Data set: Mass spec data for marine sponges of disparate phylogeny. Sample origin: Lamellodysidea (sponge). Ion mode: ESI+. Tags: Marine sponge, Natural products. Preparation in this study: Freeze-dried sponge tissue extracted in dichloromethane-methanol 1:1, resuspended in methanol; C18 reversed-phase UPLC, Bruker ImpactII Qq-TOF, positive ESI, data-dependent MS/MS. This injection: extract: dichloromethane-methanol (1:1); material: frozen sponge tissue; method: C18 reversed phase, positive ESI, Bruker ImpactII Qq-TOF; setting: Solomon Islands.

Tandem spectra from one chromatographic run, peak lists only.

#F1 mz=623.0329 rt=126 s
MZ | I
623.0319 | 100
540.0059 | 88
477.9901 | 40
393.9702 | 39
558.0176 | 37
475.9935 | 28
455.9878 | 27
413.9780 | 19
331.9539 | 18
415.9708 | 16
351.9602 | 12

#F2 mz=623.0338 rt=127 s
MZ | I
623.0324 | 100
540.0060 | 78
477.9905 | 37
475.9936 | 29
393.9706 | 28
558.0165 | 25
455.9871 | 22
413.9754 | 20
415.9741 | 19
331.9536 | 18
289.9432 | 14
351.9595 | 13
541.0075 | 11

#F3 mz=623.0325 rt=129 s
MZ | I
623.0323 | 100
540.0060 | 77
477.9898 | 37
393.9709 | 28
455.9882 | 25
475.9950 | 25
558.0191 | 25
413.9761 | 19
331.9547 | 19
415.9733 | 17
351.9612 | 11
289.9431 | 11
541.0110 | 9
457.9830 | 9
291.9388 | 9

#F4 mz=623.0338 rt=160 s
MZ | I
623.0328 | 100
540.0065 | 77
477.9892 | 35
393.9700 | 33
558.0176 | 23
455.9877 | 23
475.9933 | 22
413.9760 | 16
331.9536 | 15
415.9754 | 13
289.9435 | 12
541.0074 | 10
351.9601 | 10
269.9374 | 9
125.9918 | 9

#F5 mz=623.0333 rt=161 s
MZ | I
623.0314 | 100
540.0073 | 87
477.9907 | 37
393.9706 | 33
475.9933 | 30
558.0162 | 28
455.9895 | 26
331.9528 | 22
415.9736 | 19
413.9766 | 19
289.9432 | 11
541.0087 | 10
351.9613 | 10

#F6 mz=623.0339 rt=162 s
MZ | I
623.0320 | 100
540.0051 | 81
477.9899 | 40
393.9707 | 33
558.0154 | 31
413.9760 | 25
455.9888 | 25
475.9940 | 24
331.9528 | 17
415.9713 | 16
289.9439 | 13
541.0095 | 10
351.9599 | 10
269.9366 | 10

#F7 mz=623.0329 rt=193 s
MZ | I
623.0321 | 100
540.0059 | 69
477.9901 | 37
558.0177 | 26
393.9704 | 24
475.9932 | 24
455.9867 | 23
331.9538 | 16
415.9715 | 16
413.9767 | 16
541.0106 | 11
351.9591 | 8
291.9362 | 8
269.9362 | 8

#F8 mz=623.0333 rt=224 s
MZ | I
623.0327 | 100
540.0060 | 74
477.9887 | 38
558.0162 | 34
393.9693 | 27
475.9946 | 25
455.9873 | 23
331.9535 | 20
413.9772 | 19
415.9723 | 14
289.9427 | 12
351.9607 | 11
541.0098 | 9

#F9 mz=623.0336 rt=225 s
MZ | I
623.0329 | 100
540.0060 | 76
477.9907 | 33
393.9698 | 28
558.0166 | 27
475.9948 | 27
455.9869 | 26
331.9527 | 23
415.9724 | 20
413.9775 | 20
351.9590 | 12
289.9434 | 11
125.9914 | 9

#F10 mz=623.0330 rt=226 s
MZ | I
623.0321 | 100
540.0054 | 81
393.9704 | 32
558.0165 | 31
477.9893 | 31
475.9933 | 25
455.9868 | 24
331.9532 | 21
413.9752 | 21
415.9718 | 18
351.9584 | 12
289.9420 | 10

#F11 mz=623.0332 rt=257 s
MZ | I
623.0318 | 100
540.0064 | 90
477.9886 | 41
558.0176 | 35
475.9928 | 33
393.9696 | 24
455.9871 | 24
413.9767 | 21
331.9534 | 19
415.9712 | 18
351.9613 | 16

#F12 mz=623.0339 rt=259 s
MZ | I
623.0323 | 100
540.0069 | 79
477.9903 | 36
393.9701 | 33
475.9934 | 28
558.0172 | 26
455.9866 | 22
413.9757 | 21
331.9538 | 18
415.9712 | 15
289.9429 | 13
541.0088 | 12
351.9578 | 11

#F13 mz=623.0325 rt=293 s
MZ | I
623.0333 | 100
540.0053 | 85
393.9701 | 34
477.9886 | 33
558.0175 | 31
455.9876 | 29
475.9928 | 26
413.9752 | 20
331.9533 | 19
415.9708 | 16
351.9589 | 16

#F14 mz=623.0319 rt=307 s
MZ | I
623.0323 | 100
540.0046 | 98
477.9885 | 44
558.0165 | 41
475.9940 | 34
393.9698 | 33
455.9869 | 25
413.9750 | 21
331.9524 | 20
351.9587 | 18
415.9725 | 18

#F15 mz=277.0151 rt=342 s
MZ | I
277.0151 | 100
275.0171 | 99
261.9916 | 39
259.9940 | 31
195.0915 | 17
196.0981 | 9
260.9942 | 6
262.9955 | 5

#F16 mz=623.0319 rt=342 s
MZ | I
623.0332 | 100
540.0060 | 82
477.9889 | 48
558.0144 | 40
393.9697 | 36
475.9910 | 34
455.9888 | 28
413.9780 | 26
331.9539 | 23
351.9587 | 16
415.9711 | 16

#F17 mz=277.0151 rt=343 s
MZ | I
277.0154 | 100
275.0172 | 93
259.9934 | 34
261.9920 | 33
195.0912 | 15
196.0982 | 7
260.9975 | 5
262.9954 | 5
181.0759 | 4
168.0680 | 2

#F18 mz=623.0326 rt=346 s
MZ | I
623.0325 | 100
540.0073 | 88
477.9894 | 39
558.0161 | 37
393.9704 | 30
455.9864 | 29
475.9937 | 27
413.9777 | 23
415.9723 | 18
331.9532 | 18
541.0052 | 16

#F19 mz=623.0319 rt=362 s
MZ | I
623.0320 | 100
540.0055 | 81
477.9885 | 45
393.9698 | 32
558.0152 | 24
413.9775 | 22
475.9929 | 21
415.9735 | 20
455.9866 | 20
331.9537 | 17
289.9426 | 14

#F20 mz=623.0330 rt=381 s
MZ | I
623.0327 | 100
540.0068 | 72
477.9904 | 32
558.0170 | 32
393.9693 | 29
475.9937 | 25
455.9883 | 19
415.9724 | 18
413.9744 | 17
351.9590 | 15
331.9537 | 15

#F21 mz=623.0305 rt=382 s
MZ | I
623.0316 | 100
540.0060 | 88
393.9698 | 36
477.9902 | 35
475.9942 | 28
558.0177 | 25
413.9755 | 22
455.9878 | 19
331.9517 | 18
415.9726 | 17
351.9586 | 15

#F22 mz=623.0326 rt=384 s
MZ | I
623.0319 | 100
540.0062 | 79
477.9898 | 43
393.9699 | 31
475.9932 | 31
558.0167 | 30
455.9851 | 26
415.9713 | 23
331.9532 | 21
413.9775 | 21
351.9608 | 18

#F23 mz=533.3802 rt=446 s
MZ | I
533.3802 | 100
531.3652 | 17
277.1762 | 4

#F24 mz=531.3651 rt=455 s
MZ | I
531.3651 | 100
217.1187 | 5
529.3492 | 4

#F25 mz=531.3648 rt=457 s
MZ | I
531.3654 | 100
529.3491 | 5

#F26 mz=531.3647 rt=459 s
MZ | I
531.3658 | 100
529.3495 | 4
277.1765 | 4

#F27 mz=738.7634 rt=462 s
MZ | I
380.8761 | 100
378.8786 | 38
382.8742 | 37
278.9685 | 10
276.9700 | 10
381.8796 | 9
398.8873 | 8
379.8820 | 5
383.8778 | 3
396.8890 | 3
298.9528 | 2
400.8855 | 2
300.9510 | 2

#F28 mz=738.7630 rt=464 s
MZ | I
380.8765 | 100
382.8747 | 36
378.8788 | 34
278.9679 | 10
276.9699 | 10
381.8791 | 8
398.8872 | 6
383.8761 | 4
379.8820 | 4
396.8876 | 3

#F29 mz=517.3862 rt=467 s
MZ | I
517.3857 | 100
515.3699 | 37
499.3755 | 5

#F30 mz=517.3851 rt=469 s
MZ | I
517.3864 | 100
515.3713 | 32
499.3746 | 6

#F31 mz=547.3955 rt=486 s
MZ | I
547.3965 | 100
545.3817 | 15
230.2476 | 11

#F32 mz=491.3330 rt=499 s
MZ | I
491.3335 | 100
205.1583 | 11
249.1847 | 8
488.3255 | 8
455.3494 | 8
121.1008 | 8
119.0848 | 7
488.8300 | 7
133.1007 | 6
109.1011 | 6
107.0856 | 6
95.0853 | 6
135.1156 | 6
145.1012 | 5
147.1171 | 5
461.3228 | 5

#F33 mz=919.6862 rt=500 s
MZ | I
451.3412 | 100
433.3309 | 39
452.3447 | 30
403.3203 | 17
415.3204 | 16
434.3341 | 12
397.3090 | 11
389.3055 | 9
421.3318 | 7
385.3105 | 7
367.2989 | 6
453.3482 | 5
416.3236 | 5
404.3236 | 5
237.2213 | 4
379.2993 | 3
398.3129 | 3
219.2107 | 3
386.3131 | 3
390.3071 | 3
371.2951 | 3
95.0856 | 2
193.1947 | 2

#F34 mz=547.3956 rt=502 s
MZ | I
545.3816 | 100
547.3964 | 70

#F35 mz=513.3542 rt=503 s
MZ | I
513.3546 | 100
249.1845 | 4

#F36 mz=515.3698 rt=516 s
MZ | I
515.3707 | 100
513.3555 | 4
194.1270 | 3

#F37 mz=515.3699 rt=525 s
MZ | I
515.3700 | 100
513.3548 | 21

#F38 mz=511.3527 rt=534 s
MZ | I
143.1057 | 100
107.0853 | 82
109.1006 | 76
161.0725 | 75
217.1189 | 65
121.1003 | 59
159.1156 | 55
135.1161 | 52
147.1157 | 52
119.0854 | 47
127.1121 | 47
145.1011 | 45

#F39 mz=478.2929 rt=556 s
MZ | I
296.2212 | 100
297.2249 | 21
215.1144 | 13
233.1894 | 6
423.3603 | 6
215.1780 | 5

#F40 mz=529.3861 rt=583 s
MZ | I
529.3868 | 100
527.3678 | 7
513.3941 | 5
168.0790 | 4
